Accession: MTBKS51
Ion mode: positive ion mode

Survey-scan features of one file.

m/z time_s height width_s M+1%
564.539 953 4.5e2 145 -
511.494 953 1.8e2 18 -
622.608 953 2.0e2 48 -
531.414 954 3.2e2 8 -
616.569 954 2.1e2 12 -
440.355 954 1.9e2 7 -
526.524 954 2.5e2 41 -
570.471 954 2.4e2 53 -
539.527 954 2.1e2 47 -
482.459 955 2.9e2 6 47
528.418 955 2.3e2 3 -
523.492 955 2.2e2 46 -
589.537 955 1.8e2 64 -
563.526 955 2.3e2 38 -
578.556 956 3.9e2 40 -
636.625 956 1.8e2 54 48
530.462 957 1.7e2 64 -
588.540 958 2.8e2 58 -
614.524 958 2.8e2 5 -
284.295 958 3.1e2 7 22
482.449 959 3.2e2 8 -
566.554 959 4.0e2 126 -
600.523 959 2.5e2 11 -
582.583 959 1.9e2 15 44
554.552 960 3.0e2 102 -
623.275 960 2.6e2 6 38
454.397 960 2.3e2 3 -
525.509 960 1.9e2 16 -
628.566 960 1.8e2 14 -
576.540 960 3.8e2 68 -
590.553 960 3.6e2 141 52
565.542 961 2.3e2 23 -
512.505 961 2.1e2 24 -
563.522 961 2.1e2 14 -
553.542 961 2.0e2 53 -
311.315 962 3.7e2 6 19
579.552 962 2.3e2 120 -
310.306 962 1.2e3 6 -
586.510 962 2.2e2 6 -
512.509 963 2.2e2 3 -
614.516 964 3.0e2 10 -
568.567 964 2.8e2 48 -
616.563 964 2.2e2 3 -
634.613 964 2.0e2 31 -
466.427 964 1.8e2 23 -
454.397 965 2.2e2 6 -
565.540 965 2.2e2 10 -
628.555 965 1.9e2 16 54
558.495 965 1.8e2 8 -
468.439 965 1.8e2 8 -
482.461 966 1.9e2 8 -
593.568 966 1.8e2 46 -
537.509 966 2.2e2 19 -
570.469 967 2.4e2 12 -
567.558 967 1.9e2 23 -
532.476 967 2.1e2 19 -
440.362 969 2.4e2 16 -
577.537 969 2.1e2 18 -
591.556 969 1.9e2 9 -
586.519 969 1.8e2 6 -
551.521 970 2.1e2 4 -
608.597 970 2.3e2 55 -
646.605 970 1.8e2 6 -
336.322 971 4.3e2 4 28
579.560 971 2.1e2 4 -
489.385 971 1.8e2 6 -
648.625 971 1.7e2 56 -
685.515 971 1.9e2 11 -
454.394 972 2.2e2 7 -
572.472 972 2.8e2 20 -
588.536 972 2.3e2 46 -
512.512 972 1.8e2 6 -
565.534 973 2.2e2 7 -
582.579 973 2.3e2 10 38
570.465 974 2.4e2 29 -
480.440 974 1.9e2 4 -
482.455 975 1.9e2 4 -
526.425 975 1.8e2 31 -
577.535 975 1.9e2 26 -
581.570 975 1.8e2 88 -
628.186 976 6.1e2 3 -
510.491 976 2.8e2 95 -
630.185 976 2.8e2 3 45
642.204 976 2.0e2 3 -
574.518 976 2.5e2 9 -
697.431 977 1.7e2 4 46
600.536 977 1.8e2 6 -
492.450 977 1.8e2 9 -
606.583 978 3.3e2 87 -
607.247 979 8.1e3 2 -
608.283 979 6.2e3 5 -
1213.555 979 4.0e3 3 70
606.274 979 1.7e3 7 -
655.267 979 7.5e2 4 46
639.273 979 6.8e2 4 47
1212.542 979 5.7e2 4 -
607.990 979 4.0e2 2 -
607.871 979 3.6e2 3 -
623.278 979 2.8e2 4 47
622.270 979 2.1e2 4 -
671.261 979 2.1e2 4 53
1235.525 979 1.8e2 3 88
609.295 980 1.6e3 5 19
482.435 980 2.5e2 12 -
673.279 980 1.9e2 4 43
540.535 982 2.0e2 28 -
926.564 982 7.5e2 4 59
931.518 982 2.6e2 3 59
440.362 982 2.4e2 9 -
551.524 982 1.9e2 14 -
876.645 983 2.1e2 7 52
582.581 983 2.2e2 14 43
528.414 984 2.6e2 33 -
832.624 984 2.8e2 7 52
634.607 984 1.9e2 6 -
565.535 985 1.9e2 23 -
496.475 986 2.1e2 33 -
788.596 986 3.6e2 7 53
556.454 986 1.9e2 17 -
535.485 986 1.8e2 26 -
556.449 987 1.8e2 6 -
591.551 987 1.8e2 17 -
744.571 988 4.2e2 7 51
512.509 988 1.8e2 41 -
700.549 989 4.9e2 6 46
572.464 991 2.5e2 7 -
574.519 992 2.4e2 36 -
608.594 992 2.3e2 19 -
670.565 992 1.9e2 5 -
656.525 992 5.4e2 4 45
614.511 992 2.8e2 18 -
657.542 992 2.4e2 14 -
101.071 993 4.3e2 120 -
484.381 993 2.7e2 91 -
563.512 993 1.7e2 7 -
670.573 993 1.7e2 5 -
454.386 994 2.2e2 6 -
612.501 994 4.7e2 5 50
537.497 995 1.9e2 6 -
610.175 995 1.4e3 9 61
568.473 995 4.2e2 6 44
572.466 996 2.4e2 4 -
526.426 996 1.9e2 26 -
549.505 996 1.8e2 15 -
525.466 996 2.6e2 2 -
468.415 996 2.0e2 8 -
524.472 997 5.1e2 3 -
529.412 997 2.5e2 5 -
480.435 997 3.0e2 12 -
485.381 997 2.2e2 26 -
441.356 998 1.7e2 12 -
391.275 1000 2.0e3 3 -
392.286 1000 7.5e2 4 -
149.024 1000 5.5e2 4 12
413.263 1000 5.2e2 5 32
279.160 1000 3.0e2 4 20
803.533 1000 2.7e2 2 56
167.036 1000 1.9e2 3 -
573.465 1001 2.0e2 5 -
393.300 1001 2.9e2 6 -
371.310 1002 2.9e2 4 -
616.559 1002 2.1e2 7 -
551.520 1006 1.7e2 6 -
582.584 1007 2.3e2 14 -
563.515 1007 1.9e2 15 -
537.507 1007 1.8e2 18 -
524.499 1008 2.8e2 13 -
468.413 1009 2.1e2 12 -
549.499 1009 1.9e2 15 -
573.470 1010 1.8e2 14 -
622.610 1010 2.3e2 11 -
523.487 1011 1.8e2 18 -
454.380 1011 1.8e2 6 -
536.158 1012 1.3e3 6 50
618.582 1012 2.6e2 89 -
537.498 1014 1.8e2 9 -
700.589 1015 1.7e2 4 -
551.519 1015 1.7e2 6 -
743.423 1016 3.1e2 5 46
630.581 1016 2.0e2 95 -
769.473 1017 1.3e3 5 49
790.525 1017 4.6e2 4 -
785.449 1017 3.5e2 5 62
760.432 1017 3.3e2 5 44
815.514 1017 2.7e2 3 61
703.406 1017 2.2e2 5 -
772.482 1017 2.1e2 4 -
591.542 1017 1.7e2 2 -
565.529 1017 1.7e2 6 -
764.514 1017 8.1e3 4 42
585.442 1017 1.9e3 3 48
778.533 1017 1.4e3 3 45
738.464 1017 9.9e2 4 48
1510.996 1017 7.4e2 3 94
834.558 1017 6.9e2 4 57
698.437 1017 5.8e2 4 42
720.406 1017 4.2e2 4 44
1515.958 1017 3.8e2 4 97
808.535 1017 3.6e2 4 54
658.411 1017 3.6e2 4 43
792.547 1017 3.4e2 4 51
587.464 1017 3.1e2 3 -
848.567 1017 3.0e2 2 48
747.494 1017 2.7e2 4 47
831.558 1017 2.7e2 3 63
800.468 1017 2.4e2 4 -
817.537 1017 2.3e2 4 -
752.483 1017 2.2e2 2 53
810.521 1017 2.0e2 3 -
847.555 1018 1.9e2 4 -
542.436 1018 1.9e2 31 -
480.435 1018 2.0e2 5 -
1084.816 1019 3.2e2 5 66
648.622 1019 2.0e2 20 -
702.202 1020 2.7e2 4 65
675.663 1020 1.9e3 4 54
339.338 1021 1.8e3 4 -
338.871 1021 7.6e2 3 -
228.197 1021 3.5e2 4 23
338.625 1021 2.6e2 3 -
321.316 1021 2.6e2 4 -
338.317 1021 2.5e3 3 -
954.594 1022 8.2e2 6 56
959.550 1022 4.1e2 7 52
648.628 1022 2.1e2 6 -
650.640 1022 2.1e2 7 -
628.546 1022 2.0e2 31 -
619.577 1022 1.7e2 4 -
615.509 1022 2.1e2 4 -
580.568 1023 3.7e2 137 -
630.575 1023 2.2e2 6 -
603.532 1023 1.9e2 4 -
928.549 1023 1.8e2 9 66
606.582 1023 3.7e2 55 -
618.580 1023 3.3e2 55 -
593.564 1023 1.9e2 32 -
484.383 1024 3.1e2 47 -
602.551 1024 2.7e2 140 -
613.497 1024 2.2e2 9 -
614.513 1024 3.3e2 45 -
628.564 1024 2.0e2 5 -
605.569 1024 1.9e2 5 -
644.599 1024 1.9e2 6 -
507.457 1025 2.0e2 77 -
591.549 1025 1.9e2 16 -
561.499 1025 1.8e2 8 -
596.597 1025 2.8e2 37 -
556.459 1025 2.0e2 10 -
607.581 1025 1.9e2 22 -
553.536 1026 1.8e2 9 -
536.508 1026 3.5e2 70 -
582.579 1026 2.8e2 45 -
650.632 1026 2.4e2 7 -
630.582 1026 2.3e2 5 -
525.501 1026 1.8e2 12 -
640.563 1026 1.8e2 10 -
512.412 1026 1.8e2 5 -
684.587 1026 1.8e2 8 -
567.554 1027 1.9e2 26 -
526.426 1027 1.8e2 45 -
662.640 1027 1.8e2 9 63
509.472 1027 1.8e2 8 -
574.519 1027 2.8e2 33 -
594.582 1028 3.7e2 128 52
620.597 1028 3.5e2 89 -
440.361 1028 3.1e2 25 -
588.536 1028 2.8e2 51 -
570.465 1028 2.5e2 46 -
518.459 1028 2.1e2 29 -
396.334 1028 2.1e2 91 -
581.567 1028 1.9e2 10 -
535.488 1028 1.9e2 19 -
670.588 1028 1.9e2 27 -
519.454 1028 1.8e2 17 -
578.553 1028 3.9e2 100 -
592.569 1028 3.9e2 120 -
646.610 1028 2.5e2 77 -
565.535 1028 2.3e2 37 -
526.527 1028 2.2e2 52 -
603.544 1028 2.0e2 13 -
674.637 1028 1.8e2 13 -
557.459 1028 1.7e2 25 -
572.470 1029 3.2e2 33 -
632.596 1029 2.9e2 88 -
586.500 1029 2.5e2 2 -
563.514 1029 2.5e2 7 -
532.473 1029 2.4e2 69 -
656.568 1029 2.3e2 17 -
549.499 1029 2.3e2 9 -
529.425 1029 2.2e2 33 -
615.518 1029 2.2e2 12 -
438.388 1029 1.9e2 24 -
533.471 1029 1.8e2 29 -
608.595 1029 3.4e2 69 -
604.568 1029 3.3e2 137 -
482.431 1029 3.3e2 24 -
648.624 1029 2.6e2 19 -
480.441 1029 2.4e2 23 -
540.537 1029 2.3e2 42 -
630.575 1029 2.3e2 3 -
549.503 1029 2.2e2 21 -
537.505 1029 2.1e2 49 -
452.404 1029 2.0e2 8 -
544.473 1029 1.9e2 33 -
589.529 1029 1.8e2 6 -
493.444 1029 1.7e2 6 -
568.568 1030 2.6e2 72 -
610.610 1030 2.4e2 15 -
466.429 1030 1.9e2 13 -
619.578 1030 1.9e2 37 -
601.515 1030 1.8e2 15 -
528.416 1030 3.0e2 68 -
636.624 1030 2.6e2 50 50
551.518 1030 2.4e2 14 -
523.492 1030 1.9e2 14 -
512.508 1030 1.9e2 45 39
524.505 1031 3.2e2 57 -
577.536 1031 2.2e2 13 -
628.547 1031 2.1e2 5 -
664.651 1031 1.9e2 8 -
550.523 1031 4.0e2 88 -
571.467 1031 2.0e2 35 -
642.570 1031 1.9e2 22 -
558.488 1031 1.9e2 54 -
561.495 1031 1.8e2 5 -
764.523 1032 5.5e2 7 45
750.514 1032 3.4e2 6 66
596.597 1032 2.8e2 22 -
600.514 1032 2.5e2 8 -
617.558 1032 2.0e2 5 -
539.516 1032 1.7e2 6 -
763.506 1033 4.8e2 6 -
663.449 1033 3.3e2 7 53
694.493 1033 2.1e2 6 65
708.506 1033 1.8e2 8 -
506.457 1034 2.3e2 4 -
480.444 1034 2.2e2 18 -
593.565 1034 2.1e2 44 -
542.444 1034 2.0e2 9 -
622.610 1034 3.0e2 44 -
419.320 1034 2.1e2 21 -
576.537 1035 3.6e2 74 -
607.584 1035 2.0e2 8 -
586.512 1035 2.1e2 6 -
605.563 1036 2.3e2 25 -
573.476 1036 2.2e2 42 -
468.419 1036 2.4e2 6 -
628.555 1036 2.1e2 35 -
660.623 1037 2.1e2 28 -
561.501 1037 1.9e2 12 -
684.194 1037 6.3e2 8 64
506.458 1038 2.5e2 6 -
656.573 1038 2.2e2 14 -
526.521 1038 2.0e2 8 -
563.515 1038 2.2e2 24 -
572.472 1039 2.9e2 8 -
440.361 1039 2.7e2 12 -
676.649 1039 1.7e2 22 -
496.472 1040 2.5e2 39 -
567.556 1040 1.8e2 6 -
556.451 1040 2.2e2 7 -
699.590 1040 1.9e2 27 -
642.572 1041 1.8e2 10 -
577.536 1041 1.9e2 9 -
571.466 1041 1.8e2 4 -
454.396 1042 2.7e2 6 -
535.489 1042 1.8e2 4 -
478.429 1042 1.9e2 41 -
591.550 1043 2.2e2 34 -
650.640 1043 2.1e2 28 43
468.420 1043 2.5e2 15 -
616.563 1043 2.4e2 25 -
396.335 1043 1.9e2 26 -
482.435 1044 2.9e2 10 -
860.650 1044 1.9e2 6 55
766.533 1044 5.0e2 3 53
634.611 1044 3.0e2 57 -
771.488 1044 2.8e2 3 42
587.488 1044 2.6e2 3 -
816.627 1044 2.4e2 4 66
610.613 1045 2.3e2 17 -
521.474 1045 1.9e2 14 -
535.493 1045 1.8e2 4 -
572.467 1045 2.9e2 5 -
579.543 1045 2.1e2 4 -
772.599 1046 3.3e2 4 57
630.577 1046 2.6e2 36 -
494.458 1046 2.6e2 72 -
792.548 1047 2.2e3 3 53
797.503 1047 9.1e2 4 50
806.563 1047 4.8e2 4 52
613.481 1047 4.5e2 2 -
728.578 1047 3.8e2 6 45
766.502 1047 3.6e2 3 -
554.556 1047 2.4e2 5 -
570.461 1047 2.3e2 3 -
726.469 1047 2.3e2 3 -
748.436 1047 2.1e2 3 -
813.478 1047 2.1e2 3 -
591.545 1047 2.0e2 7 -
